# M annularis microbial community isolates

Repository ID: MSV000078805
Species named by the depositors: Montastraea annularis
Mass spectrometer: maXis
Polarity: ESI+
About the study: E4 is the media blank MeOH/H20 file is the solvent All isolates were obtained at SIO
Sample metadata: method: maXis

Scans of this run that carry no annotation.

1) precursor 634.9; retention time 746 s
mz: 114.8 159.0 198.1 202.2 227.0 227.4 228.5 229.0 229.7 354.2 362.9 430.9 463.4 498.9 499.4 566.3 598.9 599.9 631.3 631.4 633.1 635.1
Abund: 13 28 15 13 96 13 16 14 11 15 74 100 12 28 19 11 14 15 13 17 19 13

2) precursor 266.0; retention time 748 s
mz: 96.8 123.4 130.0 131.0 131.0 139.0 147.1 198.0 207.0 218.0 218.9 249.2 264.2 266.2 266.2 266.2
Abund: 33 38 66 37 42 35 53 41 40 8 19 55 100 49 28 52

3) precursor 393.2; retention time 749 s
mz: 106.1 123.9 149.0 149.0 154.6 159.0 174.1 181.0 198.0 217.0 227.0 244.9 255.2 256.0 288.9 347.9 349.1 386.8 390.2 391.1 391.3 393.2
Abund: 17 24 25 14 14 15 15 12 22 14 14 14 15 11 13 18 14 12 13 18 22 100

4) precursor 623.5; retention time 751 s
mz: 130.0 159.0 216.9 227.0 266.0 271.0 283.3 340.4 352.9 355.9 408.8 418.9 420.9 422.9 558.8 559.5 575.8 586.3 620.4 620.9 621.4 623.5
Abund: 36 38 46 100 34 36 44 41 34 50 34 40 40 35 36 43 38 40 66 38 53 51
